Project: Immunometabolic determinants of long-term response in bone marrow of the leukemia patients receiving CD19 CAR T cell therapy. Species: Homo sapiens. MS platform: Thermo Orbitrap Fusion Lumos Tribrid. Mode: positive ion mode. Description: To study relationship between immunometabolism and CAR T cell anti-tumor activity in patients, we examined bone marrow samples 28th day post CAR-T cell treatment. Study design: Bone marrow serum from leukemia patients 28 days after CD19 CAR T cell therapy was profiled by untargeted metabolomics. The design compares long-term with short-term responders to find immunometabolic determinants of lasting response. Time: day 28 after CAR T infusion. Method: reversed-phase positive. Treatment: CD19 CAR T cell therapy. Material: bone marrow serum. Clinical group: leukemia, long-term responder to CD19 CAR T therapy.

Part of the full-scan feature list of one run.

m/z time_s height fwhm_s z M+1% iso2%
486.270 683 5.7e5 6 - - -
680.479 684 9.6e5 24 - - -
306.191 684 7.8e5 11 - - -
280.137 684 6.9e5 9 - - -
490.263 684 6.9e5 12 - - -
369.226 684 6.6e5 5 - - -
309.169 684 5.8e5 10 - - -
149.096 684 2.7e6 26 - - -
348.238 684 1.1e6 27 - - -
183.102 684 1.0e6 17 - - -
341.157 684 9.9e5 11 - - -
283.154 684 7.0e5 31 - - -
385.184 684 6.2e5 4 - - -
123.100 684 6.2e5 13 - - -
420.259 685 3.4e6 19 - - -
463.376 685 2.0e6 3 - - -
418.280 685 1.9e6 20 - - -
169.086 685 1.8e6 32 - - -
446.311 685 1.7e6 12 - - -
309.131 685 1.4e6 10 - - -
534.327 685 1.3e6 21 - - -
339.141 685 1.3e6 12 - - -
405.373 685 1.2e6 5 - - -
460.254 685 1.1e6 12 - - -
179.107 685 1.1e6 49 - - -
423.199 685 1.1e6 10 - - -
350.217 685 1.0e6 19 - - -
328.212 685 9.7e5 28 - - -
481.278 685 9.7e5 9 - - -
109.101 685 9.3e5 47 - - -
469.241 685 9.1e5 13 - - -
548.307 685 9.1e5 14 - - -
367.210 685 8.7e5 16 - - -
266.166 685 8.6e5 16 - - -
195.138 685 8.6e5 29 - - -
402.212 685 8.4e5 17 - - -
458.311 685 8.0e5 25 - - -
311.110 685 7.5e5 7 - - -
441.247 685 7.3e5 10 - - -
136.022 685 7.2e5 21 - - -
560.343 685 7.1e5 14 - - -
460.327 685 6.7e5 9 - - -
253.143 685 6.2e5 6 - - -
358.186 685 5.7e5 8 - - -
535.397 686 3.0e6 4 1 33 -
388.233 686 2.0e6 31 - - -
367.173 686 1.6e6 12 - - -
406.329 686 1.5e6 4 - - -
415.342 686 1.4e6 3 - - -
266.139 686 1.3e6 22 - - -
294.134 686 1.2e6 15 - - -
320.207 686 1.1e6 13 - - -
344.243 686 1.0e6 25 - - -
422.275 686 9.5e5 14 - - -
135.117 686 9.5e5 27 - - -
631.455 686 9.2e5 7 - - -
463.308 686 7.5e5 8 - - -
562.358 686 7.1e5 22 - - -
367.136 686 6.7e5 7 - - -
318.227 686 6.4e5 6 - - -
539.283 686 6.4e5 8 - - -
473.281 686 4.5e6 3 1 25 -
518.338 686 2.0e6 4 - - -
290.160 686 2.0e6 28 - - -
360.202 686 1.7e6 26 - - -
338.342 686 1.7e6 4 - - -
334.223 686 1.5e6 22 - - -
372.238 686 1.3e6 20 - - -
347.226 686 1.1e6 24 - - -
512.431 686 9.1e5 9 - - -
635.485 686 8.9e5 8 - - -
423.236 686 8.7e5 13 - - -
325.163 686 8.5e5 18 - - -
384.203 686 8.2e5 4 - - -
109.065 686 8.2e5 32 - - -
165.091 686 7.8e5 42 - - -
640.550 686 7.8e5 12 - - -
797.551 686 7.2e5 8 - - -
188.979 686 7.1e5 17 - - -
239.128 686 6.4e5 13 - - -
159.117 686 6.3e5 25 - - -
332.207 687 4.5e6 17 - - -
390.249 687 3.8e6 22 1 24 -
561.413 687 3.1e6 4 1 33 -
178.288 687 3.0e6 3 - - -
406.244 687 2.7e6 22 - - -
374.254 687 2.6e6 23 - - -
416.264 687 2.3e6 14 - - -
462.270 687 2.1e6 12 - - -
476.285 687 2.1e6 22 - - -
591.460 687 2.1e6 4 1 32 -
460.291 687 2.0e6 19 - - -
518.321 687 2.0e6 4 - - -
724.363 687 2.0e6 3 1 65 -
541.386 687 1.7e6 4 - - -
477.393 687 1.7e6 6 - - -
397.183 687 1.6e6 9 - - -
545.418 687 1.6e6 5 - - -
505.425 687 1.5e6 4 - - -
820.546 687 1.5e6 7 1 58 -
